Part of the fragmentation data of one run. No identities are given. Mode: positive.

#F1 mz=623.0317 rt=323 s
<pre>
269.923	5
287.937	4
289.931	7
329.950	4
331.945	11
333.939	4
351.950	8
353.946	4
373.957	5
393.963	23
413.971	14
415.967	13
455.984	18
457.978	6
475.991	24
477.985	38
478.982	4
540.004	100
541.006	10
558.015	29
623.032	91
</pre>

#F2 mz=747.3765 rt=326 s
<pre>
131.010	1
153.015	1
195.065	2
211.061	4
326.159	1
370.148	1
371.160	1
462.221	1
489.276	2
517.271	1
518.276	2
521.301	1
534.280	2
537.304	5
566.257	1
568.280	5
569.292	2
691.319	2
692.302	1
730.375	2
731.367	2
747.377	100
</pre>

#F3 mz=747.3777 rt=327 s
<pre>
194.982	1
195.065	3
211.062	4
315.093	1
353.156	1
371.169	1
517.272	2
518.282	2
520.306	1
534.284	1
535.280	1
537.302	4
538.303	1
567.260	1
568.286	4
569.292	1
583.258	1
584.259	1
691.309	3
692.313	1
730.370	2
747.377	100
</pre>

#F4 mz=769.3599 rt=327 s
<pre>
523.480	4
543.242	4
556.260	9
557.263	5
558.274	8
574.277	10
575.276	3
751.348	16
752.357	22
753.354	10
754.373	3
769.358	100
</pre>

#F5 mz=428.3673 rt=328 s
<pre>
309.268	100
310.271	13
324.315	13
385.218	4
428.369	7
</pre>

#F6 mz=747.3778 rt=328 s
<pre>
194.984	3
195.066	3
211.062	3
353.146	2
371.161	2
455.208	2
489.286	3
535.276	2
536.293	1
537.302	2
550.273	2
568.284	2
569.286	2
583.252	2
691.320	3
692.313	2
730.379	3
731.364	1
747.377	100
</pre>

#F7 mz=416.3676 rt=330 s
<pre>
95.056	4
119.058	5
136.906	4
246.969	4
283.251	34
284.253	10
297.268	100
298.270	32
416.369	7
</pre>

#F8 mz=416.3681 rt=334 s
<pre>
130.977	5
210.954	5
246.975	9
283.249	100
284.257	16
297.266	62
298.276	12
416.363	11
</pre>

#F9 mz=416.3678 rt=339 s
<pre>
70.030	3
88.047	4
114.065	7
119.059	3
132.077	82
133.081	4
150.089	6
210.954	2
228.965	3
246.974	2
283.247	3
298.279	3
311.285	100
312.289	26
313.291	3
416.367	26
</pre>

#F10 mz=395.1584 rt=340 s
<pre>
395.158	100
</pre>

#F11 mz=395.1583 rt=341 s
<pre>
297.267	4
395.158	100
</pre>

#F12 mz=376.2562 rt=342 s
<pre>
86.030	18
98.029	3
115.028	4
117.043	21
118.048	3
119.059	54
120.061	6
129.043	3
130.975	3
131.060	17
145.077	100
146.081	22
157.078	5
159.095	46
160.098	8
171.095	6
185.112	7
204.154	3
228.121	3
376.251	11
</pre>

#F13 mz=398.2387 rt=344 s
<pre>
315.143	3
398.238	100
</pre>

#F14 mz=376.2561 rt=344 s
<pre>
86.029	28
98.031	5
115.027	5
117.043	21
119.059	59
120.062	8
130.975	6
131.060	17
145.078	100
146.081	12
147.084	5
157.080	12
159.095	64
185.111	7
376.255	12
</pre>

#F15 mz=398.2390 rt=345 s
<pre>
396.228	4
398.238	100
</pre>

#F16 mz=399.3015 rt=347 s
<pre>
82.034	2
283.251	3
311.282	3
397.180	6
399.300	100
</pre>

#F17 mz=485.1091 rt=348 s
<pre>
485.107	100
</pre>

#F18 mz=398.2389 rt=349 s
<pre>
311.283	48
398.237	100
</pre>

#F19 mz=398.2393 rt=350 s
<pre>
311.283	35
340.342	9
398.240	100
</pre>

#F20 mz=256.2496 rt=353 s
<pre>
71.052	1
74.026	1
81.038	1
88.046	10
100.045	2
102.063	12
116.083	1
130.099	2
158.131	1
167.000	1
200.184	1
229.043	1
256.250	100
</pre>

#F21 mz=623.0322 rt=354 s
<pre>
269.925	5
289.931	6
290.917	5
291.927	4
329.949	5
331.944	13
333.939	5
351.952	11
353.947	4
373.956	6
393.964	26
395.959	5
413.972	16
415.967	16
455.983	21
457.979	6
475.991	25
477.986	42
540.004	100
541.005	9
558.015	36
623.032	98
</pre>

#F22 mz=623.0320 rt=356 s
<pre>
125.966	4
269.923	4
289.931	7
290.917	5
291.926	4
331.945	11
351.952	9
353.946	4
373.956	4
391.969	4
393.965	23
413.971	12
415.966	14
455.982	21
457.978	7
475.990	23
477.986	40
478.983	5
540.004	100
541.007	10
558.014	32
623.032	89
</pre>

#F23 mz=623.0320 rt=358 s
<pre>
289.931	6
331.943	8
333.939	4
351.951	8
373.958	4
393.963	19
413.971	12
415.965	11
455.983	17
457.978	6
475.991	21
477.986	35
540.004	100
541.008	8
558.014	29
623.032	97
</pre>

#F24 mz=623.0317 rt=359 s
<pre>
125.966	4
289.930	6
331.944	11
351.951	8
353.946	4
373.954	5
393.962	21
413.970	12
415.966	13
455.982	20
457.977	6
475.989	24
477.985	39
540.004	100
541.006	11
558.014	30
623.031	94
</pre>

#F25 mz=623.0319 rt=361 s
<pre>
269.923	5
289.932	6
331.944	10
351.952	8
353.948	5
393.963	20
413.971	10
415.968	12
455.982	20
457.978	6
475.991	16
477.986	32
540.004	100
541.008	8
558.016	32
623.032	94
</pre>

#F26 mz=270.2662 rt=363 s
<pre>
88.046	11
102.062	9
107.058	5
116.082	5
270.267	100
</pre>

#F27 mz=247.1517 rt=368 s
<pre>
107.033	6
120.053	13
124.061	100
125.068	4
148.063	24
149.064	8
154.047	6
165.093	6
189.094	6
245.082	5
</pre>

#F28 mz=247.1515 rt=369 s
<pre>
98.031	5
107.031	9
120.054	12
124.061	100
125.044	5
148.064	24
153.043	5
154.052	11
165.093	22
</pre>

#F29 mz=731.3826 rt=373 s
<pre>
109.073	1
194.984	13
195.066	1
211.061	2
299.094	1
464.242	1
511.193	1
520.297	6
521.296	2
537.301	1
537.481	2
538.484	1
559.476	1
644.015	1
658.318	1
675.318	3
676.322	2
677.328	1
714.378	5
715.380	2
716.388	1
731.381	100
</pre>

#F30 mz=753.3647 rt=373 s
<pre>
194.983	2
198.955	2
558.267	1
559.282	1
564.497	1
750.379	1
751.463	1
753.364	100
</pre>

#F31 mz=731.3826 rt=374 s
<pre>
176.972	1
194.984	21
195.069	1
211.061	2
363.235	1
511.194	1
520.301	5
521.305	2
522.308	1
536.291	1
537.293	1
537.490	3
538.483	1
644.006	2
658.315	1
675.311	2
676.326	1
714.378	7
715.384	2
716.345	1
716.385	1
731.381	100
</pre>

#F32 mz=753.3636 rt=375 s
<pre>
194.990	1
198.956	2
437.190	1
523.480	1
558.276	2
751.466	1
753.363	100
</pre>

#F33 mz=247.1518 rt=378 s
<pre>
98.031	9
120.054	12
124.061	100
148.064	25
149.068	4
153.043	5
154.050	13
165.093	12
</pre>

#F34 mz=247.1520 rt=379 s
<pre>
83.030	8
98.031	4
107.033	16
120.055	13
124.061	100
125.063	10
148.064	28
149.067	4
154.051	4
165.095	5
174.106	5
</pre>

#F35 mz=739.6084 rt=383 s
<pre>
176.974	2
194.984	5
198.956	16
216.969	2
381.290	100
382.294	25
383.297	2
385.227	6
475.240	1
497.219	3
644.015	2
645.013	1
</pre>

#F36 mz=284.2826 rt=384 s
<pre>
88.045	10
95.055	5
102.063	9
124.061	5
284.283	100
</pre>

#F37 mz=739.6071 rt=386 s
<pre>
176.973	5
194.985	19
198.956	100
216.968	21
287.185	5
381.287	17
385.227	7
423.183	5
475.234	12
497.218	10
551.500	6
603.541	6
644.012	21
737.456	5
</pre>

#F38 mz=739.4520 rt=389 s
<pre>
194.984	17
198.956	75
199.960	5
216.967	14
287.185	6
381.301	4
475.244	8
476.236	4
497.224	6
498.226	4
551.496	4
599.511	8
644.009	6
645.008	5
737.426	3
737.500	3
739.452	100
</pre>

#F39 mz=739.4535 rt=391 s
<pre>
123.093	3
194.985	13
198.956	76
199.960	5
216.967	8
287.184	8
288.185	3
423.181	4
475.243	5
476.237	4
497.226	10
551.499	9
644.011	10
736.480	3
737.433	5
739.451	100
</pre>

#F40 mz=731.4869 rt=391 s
<pre>
137.107	3
176.974	2
194.984	100
195.988	3
311.250	3
419.202	2
431.213	5
475.231	3
537.484	14
538.490	10
559.466	8
644.002	6
729.472	3
731.486	16
</pre>

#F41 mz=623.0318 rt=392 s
<pre>
269.923	5
287.935	4
289.931	5
290.916	6
291.927	5
331.943	12
351.950	9
353.945	4
373.957	4
393.964	24
395.959	5
413.971	15
415.966	14
455.982	21
457.980	6
475.989	25
477.985	41
478.981	4
540.004	100
541.006	10
558.016	32
623.031	95
</pre>

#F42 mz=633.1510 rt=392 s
<pre>
194.984	1
223.048	4
225.039	2
284.995	1
301.045	2
343.004	1
355.065	2
357.059	7
361.023	3
631.435	2
633.149	100
</pre>

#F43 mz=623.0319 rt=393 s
<pre>
269.925	6
289.931	7
291.928	5
329.948	4
331.945	12
351.952	9
353.947	5
373.957	5
393.965	23
395.961	5
413.970	15
415.966	14
455.984	21
457.978	7
475.990	21
477.985	37
478.982	5
540.003	100
541.006	10
558.015	33
623.031	92
</pre>

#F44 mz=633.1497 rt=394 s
<pre>
194.985	1
223.049	2
224.042	1
225.028	1
225.047	1
226.032	1
281.044	1
284.999	2
286.997	1
299.049	2
301.053	1
355.063	2
356.064	3
357.058	4
358.059	2
361.014	1
373.092	1
374.096	1
633.150	100
</pre>

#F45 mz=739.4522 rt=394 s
<pre>
64.944	3
176.974	3
194.985	15
198.956	77
216.968	8
287.184	6
299.247	4
423.197	6
475.245	7
497.218	7
498.234	3
551.508	5
552.499	4
565.520	6
599.502	3
644.017	5
737.468	3
739.452	100
</pre>

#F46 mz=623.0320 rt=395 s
<pre>
289.931	7
329.950	4
331.945	13
351.951	7
353.948	4
393.965	21
395.959	4
413.971	12
415.967	16
455.982	18
457.979	7
475.990	21
477.985	40
478.985	5
540.004	100
541.007	9
558.015	35
623.032	96
</pre>

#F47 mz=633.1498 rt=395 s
<pre>
167.032	1
194.990	1
223.048	3
224.047	2
225.026	1
227.022	2
266.986	1
283.039	1
284.996	2
286.998	1
299.052	3
300.048	2
301.050	2
355.062	2
356.066	3
357.058	5
358.059	1
361.021	1
371.097	1
374.089	1
631.397	1
633.150	100
</pre>

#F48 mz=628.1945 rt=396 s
<pre>
73.014	13
91.027	9
223.048	58
224.049	12
225.026	40
266.985	16
281.039	14
283.251	9
284.999	56
285.999	14
297.071	14
299.050	55
300.051	9
301.051	8
355.061	100
356.061	34
357.060	28
359.020	29
371.091	21
372.093	15
429.084	13
625.031	11
</pre>

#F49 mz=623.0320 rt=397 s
<pre>
125.966	4
289.931	7
329.949	5
331.945	12
351.951	9
353.947	5
393.964	23
413.971	12
415.965	13
455.983	20
457.977	6
475.991	20
477.985	38
540.004	100
541.007	11
558.015	31
623.032	96
</pre>

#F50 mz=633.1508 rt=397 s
<pre>
73.013	2
194.981	4
225.027	2
227.019	2
236.111	3
299.051	4
356.060	5
357.058	6
358.061	3
360.017	2
361.026	2
631.397	2
631.482	3
633.150	100
</pre>

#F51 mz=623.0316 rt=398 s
<pre>
269.923	4
289.931	7
291.926	4
329.949	5
331.945	11
351.950	9
353.948	6
373.957	5
393.964	22
395.958	4
413.972	14
415.966	12
455.983	18
457.978	7
475.990	22
477.985	37
540.005	100
541.005	9
558.014	31
620.412	8
620.912	6
623.032	88
</pre>

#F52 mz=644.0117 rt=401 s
<pre>
95.058	3
172.997	3
255.216	15
283.252	61
284.254	14
311.284	12
312.296	4
523.471	5
524.473	4
545.452	5
640.589	10
641.590	7
642.423	100
644.014	4
</pre>

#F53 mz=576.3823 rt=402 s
<pre>
221.123	4
381.288	3
569.306	3
576.384	100
</pre>

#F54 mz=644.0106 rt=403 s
<pre>
134.958	4
255.217	29
256.224	4
283.251	100
284.253	20
311.285	25
312.289	4
523.465	5
553.300	4
640.583	13
641.587	8
642.372	4
642.424	51
644.006	4
</pre>

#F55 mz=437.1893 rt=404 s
<pre>
184.869	5
437.189	100
</pre>

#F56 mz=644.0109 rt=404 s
<pre>
184.867	5
255.215	17
256.223	5
283.250	100
284.255	22
285.258	8
311.285	35
312.286	8
496.295	5
523.477	10
524.478	7
640.592	15
641.592	12
642.424	6
644.004	12
</pre>

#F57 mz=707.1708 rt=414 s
<pre>
109.074	1
149.022	2
194.985	9
223.045	3
224.051	2
286.993	2
299.050	3
299.247	3
300.050	3
301.049	4
355.064	5
356.059	4
357.059	7
359.022	2
360.029	1
361.016	3
373.086	3
510.456	2
523.466	2
537.485	14
538.487	4
707.170	100
</pre>

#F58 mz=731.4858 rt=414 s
<pre>
111.090	2
125.109	2
176.970	2
184.869	2
194.984	100
195.989	5
299.245	6
413.200	2
419.205	2
431.213	4
467.235	2
537.485	18
538.491	10
539.494	3
559.461	4
560.476	2
561.453	2
687.446	2
729.415	2
729.470	5
731.487	10
</pre>

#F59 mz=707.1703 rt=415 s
<pre>
194.985	5
223.047	2
225.042	1
284.998	1
286.994	2
299.051	2
299.246	2
300.056	2
301.048	2
355.061	4
356.062	3
357.058	6
358.058	2
359.021	2
360.011	2
361.020	2
371.091	2
373.091	1
523.473	2
537.486	10
538.492	2
707.170	100
</pre>

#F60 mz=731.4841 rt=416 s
<pre>
109.075	2
111.088	2
123.090	3
176.973	3
194.985	100
195.986	2
196.990	2
239.220	2
299.247	3
401.201	3
419.211	3
537.483	14
538.492	8
539.503	2
559.470	4
561.450	2
729.469	5
731.485	17
</pre>

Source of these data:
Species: Micrococcus sp.
Instrument: impact HD
Study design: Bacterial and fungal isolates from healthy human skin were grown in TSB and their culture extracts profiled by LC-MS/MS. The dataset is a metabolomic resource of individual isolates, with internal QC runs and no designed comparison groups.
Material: culture extract of skin isolate
Medium: TSB
Setting: human skin isolate
Extract: SPE HLB, 100% MeOH elution
Data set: Human Skin Microbiome Isolates
Accession: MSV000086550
